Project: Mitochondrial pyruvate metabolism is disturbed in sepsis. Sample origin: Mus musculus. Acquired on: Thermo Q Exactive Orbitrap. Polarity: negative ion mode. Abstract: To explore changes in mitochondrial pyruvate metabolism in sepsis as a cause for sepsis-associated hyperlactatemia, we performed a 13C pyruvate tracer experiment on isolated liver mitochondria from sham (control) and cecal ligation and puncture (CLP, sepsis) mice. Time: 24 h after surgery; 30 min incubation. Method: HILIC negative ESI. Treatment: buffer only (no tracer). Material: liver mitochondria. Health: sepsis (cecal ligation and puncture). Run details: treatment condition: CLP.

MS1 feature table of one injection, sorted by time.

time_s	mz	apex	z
1764	270.206	1.3e6	1
1764	317.210	4.8e5	-
1765	441.332	7.3e5	-
1766	370.277	8.6e5	-
1766	269.211	1.2e7	1
1766	199.170	5.4e6	-
1766	99.009	8.2e5	-
1766	183.139	4.2e5	-
1768	297.242	2.6e6	1
1769	250.144	5.2e6	-
1769	281.105	4.4e5	-
1769	354.310	4.2e5	-
1769	341.125	1.7e6	-
1769	401.337	6.8e5	-
1770	357.273	3.7e6	-
1770	211.153	9.8e5	-
1770	542.453	4.4e5	-
1771	251.147	6.8e5	-
1772	358.277	8.1e5	-
1772	200.173	7.2e5	-
1772	449.301	1.9e6	-
1772	337.284	1.5e6	1
1772	414.332	5.4e5	-
1772	377.315	4.3e5	-
1773	595.289	2.2e6	1
1773	366.263	8.0e5	-
1773	213.185	2.2e6	1
1773	257.211	5.0e5	-
1773	643.288	4.2e5	-
1774	485.278	9.1e6	1
1774	320.305	1.2e6	-
1774	384.219	1.1e6	-
1774	359.253	7.0e5	-
1774	536.406	5.6e5	-
1776	568.268	2.6e6	1
1776	321.242	6.1e5	-
1776	380.326	4.8e5	-
1776	529.305	4.0e6	1
1776	237.185	2.8e6	1
1776	295.201	1.5e6	-
1779	573.331	2.4e6	1
1779	421.305	9.5e5	1
1779	479.385	6.6e5	-
1779	450.304	4.9e5	-
1779	507.272	6.3e6	1
1779	555.273	2.5e6	1
1779	531.272	5.4e5	-
1780	430.327	1.0e6	-
1780	168.176	6.9e5	-
1780	352.247	1.6e6	1
1781	544.267	1.6e6	1
1781	324.252	1.1e6	1
1781	617.357	1.1e6	1
1781	455.264	7.6e5	-
1781	273.225	4.7e5	-
1782	340.247	1.7e6	1
1782	439.316	1.1e6	-
1782	661.383	6.6e5	-
1782	503.264	5.3e5	-
1783	362.252	2.1e6	1
1783	262.180	7.1e5	-
1783	386.235	4.9e5	-
1783	205.159	5.0e6	1
1783	272.222	2.6e6	-
1783	165.041	9.3e5	-
1783	327.178	8.8e5	-
1784	379.295	8.3e5	-
1784	408.220	5.8e5	-
1784	269.186	5.0e5	-
1784	331.203	4.7e5	-
1785	453.284	6.4e5	-
1785	360.227	6.4e5	-
1785	421.378	4.5e5	-
1785	498.354	4.3e5	-
1787	326.186	3.6e6	1
1787	435.358	5.2e5	-
1787	479.264	4.4e5	-
1788	414.304	2.9e6	1
1788	463.147	5.0e5	-
1788	422.337	4.2e5	-
1789	249.185	3.9e6	1
1789	389.256	1.4e6	1
1789	213.197	4.3e5	-
1790	269.211	1.9e6	1
1791	413.300	1.2e7	-
1791	461.151	3.8e6	-
1791	139.076	2.0e6	-
1791	330.227	1.1e6	-
1791	399.285	1.0e6	-
1791	437.106	8.7e5	-
1791	320.198	7.1e5	-
1791	453.332	1.8e6	1
1791	343.225	6.8e5	-
1791	391.253	5.0e5	-
1791	376.260	4.8e5	-
1792	414.285	8.7e5	-
1792	621.304	8.4e5	-
1792	347.268	4.5e5	-
1793	227.212	6.0e5	-
1793	192.139	5.5e5	-
1793	415.259	4.7e5	-
1793	418.306	4.2e5	-
1795	433.306	1.8e6	-
1795	297.253	6.1e5	-
1795	301.058	4.3e5	-
1796	397.306	1.7e6	-
1796	485.359	1.2e6	1
1796	429.332	4.4e5	-
1797	462.151	6.7e5	-
1798	467.348	1.4e6	1
1798	296.221	2.6e6	1
1798	441.285	5.9e5	-
1799	225.185	1.1e7	1
1799	337.203	8.6e6	1
1799	571.289	5.5e6	1
1799	401.129	2.1e6	-
1799	550.458	6.8e5	1
1799	402.284	4.2e5	-
1800	299.257	1.7e6	1
1800	407.326	9.1e5	-
1800	434.309	4.7e5	-
1802	99.009	7.9e5	-
1803	342.263	1.3e6	1
1803	496.267	1.1e6	-
1803	483.343	9.2e5	1
1803	356.234	4.5e5	-
1803	380.279	5.8e6	-
1803	424.305	4.8e5	-
1804	386.235	9.2e5	1
1804	531.317	4.5e5	-
1804	340.201	1.9e6	-
1804	483.272	1.8e6	1
1805	434.236	4.5e6	1
1805	505.301	1.0e6	1
1806	284.222	9.9e6	1
1806	345.241	5.1e6	1
1806	509.288	4.8e6	1
1806	376.268	1.7e6	-
1806	368.279	1.0e6	-
1806	458.236	6.1e5	-
1806	381.282	1.4e6	-
1806	326.268	4.4e5	-
1807	385.342	4.5e5	-
1807	299.232	3.4e6	1
1807	321.242	1.8e6	1
1807	588.466	9.7e5	-
1807	213.074	4.5e5	-
1808	381.230	6.4e6	1
1808	429.296	1.1e6	-
1808	424.342	1.0e6	-
1808	554.346	6.5e5	-
1809	339.198	8.8e6	-
1809	369.274	2.6e6	1
1809	377.271	9.9e5	-
1809	653.300	5.9e5	-
1809	269.186	4.9e5	-
1810	351.252	1.3e6	-
1811	142.124	3.7e6	1
1811	376.260	1.7e6	1
1811	386.289	1.2e6	-
1811	405.286	1.1e6	-
1811	405.310	5.0e5	-
1811	597.304	2.2e6	-
1812	365.279	1.0e6	-
1812	197.154	1.5e6	1
1813	598.307	6.3e5	-
1814	425.256	3.5e6	1
1814	388.284	4.4e5	-
1814	341.279	4.3e5	-
1814	402.312	6.9e5	-
1815	393.310	1.6e6	-
1815	370.342	6.3e5	-
1815	393.283	6.3e5	-
1816	430.364	1.9e6	-
1816	275.200	1.6e6	-
1816	469.283	1.9e6	1
1816	418.306	5.7e5	-
1816	487.353	5.2e5	-
1817	394.314	4.4e5	-
1818	299.200	1.0e6	-
1818	431.367	5.5e5	-
1818	213.074	4.3e5	-
1819	478.328	5.6e5	-
1819	426.368	5.2e5	-
1819	251.201	1.1e7	1
1819	196.170	1.8e6	1
1819	345.192	4.9e5	-
1820	513.310	1.0e6	-
1820	431.311	9.5e5	1
1821	114.092	1.6e6	-
1821	304.227	7.4e5	-
1821	361.185	6.7e5	-
1822	321.209	8.0e5	-
1823	496.411	1.4e6	1
1823	381.274	4.8e5	-
1823	346.248	1.9e6	1
1823	239.201	1.7e6	1
1823	406.269	1.3e6	-
1824	428.348	4.2e6	1
1824	368.326	2.4e6	1
1824	810.526	8.9e5	-
1824	404.304	5.7e5	-
1825	423.329	9.7e5	-
1825	391.272	1.7e6	1
1825	272.222	7.0e5	-
1825	441.368	5.6e5	-
1825	353.315	5.3e5	-
1826	413.337	1.2e6	1
1826	286.237	5.5e5	-
1826	415.316	1.4e7	1
1826	158.118	9.7e6	1
1826	227.212	6.5e6	1
1826	427.316	5.9e6	1
1826	401.301	1.6e6	1
1826	416.300	1.5e6	-
1827	422.326	3.7e6	-
1827	403.272	1.1e6	-
1827	139.076	9.4e5	-
1827	443.300	1.2e6	-
1830	413.373	5.3e6	1
1830	331.265	2.2e6	-
1830	253.364	8.6e6	-
1830	248.201	9.7e5	-
1831	283.238	4.4e6	-
1831	240.232	1.0e6	-
1831	340.283	5.1e5	-
1832	627.499	1.7e6	-
1832	501.353	7.8e5	-
1832	347.257	5.6e5	-
1832	408.310	4.3e5	-
1833	253.364	1.0e7	1
1833	252.358	1.4e6	-
1833	284.241	8.2e5	-
1835	353.279	1.3e6	1
1835	445.319	4.3e5	-
1836	526.458	1.8e6	1
1836	256.377	4.5e5	-
1837	415.352	5.7e5	-
1837	213.074	5.3e5	-
1837	408.358	7.9e5	1
1838	405.302	8.8e6	-
1838	424.341	1.8e6	1
1839	468.380	1.1e6	1
1840	241.216	5.1e6	-
1840	172.098	3.3e6	1
1840	369.274	1.5e6	-
1840	323.257	8.7e5	-
1840	628.502	8.1e5	-
1840	486.390	7.4e5	-
1840	338.268	7.3e5	-
1840	889.575	5.2e5	-
1841	125.097	5.3e5	-
1841	242.220	8.4e5	-
1842	355.294	6.7e6	1
1842	417.332	2.7e6	-
1842	815.561	2.1e6	-
1842	406.306	2.0e6	-
1842	499.338	7.0e5	-
1842	843.515	5.7e5	-
1842	392.315	5.0e5	-
1842	761.579	4.6e5	-
1842	353.267	7.9e5	1
1842	745.500	6.2e5	-
1842	390.267	5.5e5	-
1844	403.316	9.4e5	-
1844	418.335	6.6e5	-
1844	212.080	4.3e5	-
1844	530.369	7.2e5	-
1844	423.357	6.0e5	-
1844	277.207	5.5e5	-
1845	483.379	2.6e6	1
1845	324.252	5.1e5	-
1845	254.248	2.2e6	1
1845	414.267	5.7e5	-
1846	239.059	6.8e5	-
1846	319.245	8.1e5	-
1846	429.396	5.0e5	-
1847	299.269	1.4e6	-
1848	687.519	6.6e5	1
1848	318.242	3.8e6	-
1849	407.326	8.3e5	-
1849	473.282	7.3e6	1
1849	382.294	3.2e6	1
1849	265.216	1.3e6	-
1849	384.321	8.3e5	-
1849	322.273	4.7e5	-
1849	277.224	4.7e5	-
1850	814.557	3.9e6	-
1850	444.343	1.4e6	1
1850	359.289	1.2e6	-
1850	409.342	9.0e5	1
1850	867.514	8.7e5	-
1850	470.367	5.5e5	-
1850	609.492	4.4e5	-
1851	525.302	1.1e6	1
1852	411.321	5.7e5	-
1852	255.223	5.3e5	-
1852	212.070	5.1e5	-
1852	283.274	4.3e5	-
1853	524.299	4.4e6	-
1853	253.208	4.5e5	-
1854	868.517	5.2e5	-
1854	225.197	4.6e5	-
1855	838.557	1.0e6	-
1856	299.257	3.5e6	-
1856	471.379	6.1e5	-
1856	486.427	4.3e5	-
1857	401.337	1.7e6	-
1857	448.317	8.0e5	-
1858	455.348	8.3e5	-
1858	816.564	6.2e5	-
1858	442.364	4.8e5	-
1858	481.400	4.4e5	-
1859	585.492	8.3e5	1
1859	507.441	7.1e5	1
1859	300.261	6.8e5	-
1859	388.295	5.7e5	-
1860	323.152	1.0e6	-
1860	234.975	6.3e5	-
1860	317.210	4.2e5	-
1861	383.173	4.2e6	1
1861	397.305	1.2e6	1
1861	253.209	9.4e5	1
1861	368.315	4.4e5	-
1861	314.268	6.9e5	-
1862	312.253	4.4e5	-
1862	888.572	9.0e5	-
1862	384.172	4.7e5	-
1863	500.277	4.9e6	-
1864	328.221	4.2e5	-
1864	524.278	6.4e6	1
1864	581.457	1.1e6	1
1864	443.347	6.6e5	-
1865	376.320	7.0e5	-
1866	476.277	4.0e6	1
1866	501.281	1.6e6	-
1866	72.833	8.8e5	-
1866	81.810	7.8e5	-
1866	554.385	6.3e5	1
1866	774.595	4.9e5	-
1866	683.536	4.4e5	-
1866	659.507	3.4e6	1
1866	283.242	2.6e6	1
1866	673.522	1.6e6	-
1866	603.353	1.0e6	-
1866	409.234	7.4e5	-
1866	72.832	4.6e5	-
1868	363.207	1.1e7	1
1868	327.243	2.4e6	1
1868	327.246	1.0e6	1
1868	427.157	7.2e5	-
1868	328.244	5.5e5	-
1868	756.632	4.8e5	-
1868	773.592	9.4e5	-
1869	254.248	2.8e6	-
1869	429.396	6.0e5	-
1869	325.273	7.9e5	-
1869	437.235	4.9e5	-
1870	327.215	9.2e5	-
1870	755.629	8.1e5	-
1870	428.392	4.2e6	-
1870	674.525	6.4e5	-
1870	330.242	6.3e5	-
1871	241.216	9.4e6	1
1871	556.385	9.7e5	-
1871	459.379	8.6e5	-
1871	528.474	7.8e5	1
1872	279.231	1.3e7	-
1872	439.316	1.3e6	1
1872	564.474	4.3e5	-
1873	303.220	2.3e6	-
1873	512.341	5.9e5	-
1873	100.926	5.5e5	-
1873	212.069	5.1e5	-
1873	255.251	5.1e5	-
1874	306.240	5.7e5	-
1874	303.217	1.8e6	1
1874	70.166	5.5e5	-
1875	378.336	2.3e6	-
1875	731.629	7.6e5	1
1875	385.234	6.8e5	-
1876	303.223	4.4e6	1
1876	267.243	1.1e6	-
1876	75.810	1.1e6	-
1876	306.241	1.1e6	-
1876	682.577	8.2e5	1
1876	303.248	7.6e5	-
1876	413.235	5.5e5	-
1876	530.384	4.9e5	-
1876	128.950	1.6e6	-
1876	102.932	6.5e5	-
1876	259.234	5.8e5	-
1876	447.342	5.4e5	-
1876	790.527	4.4e5	-
1877	303.222	5.3e6	1
1877	259.242	5.1e5	-
1877	214.081	4.2e5	-
1878	303.240	3.8e6	-
1878	303.245	8.5e5	-
1878	145.014	5.8e5	-
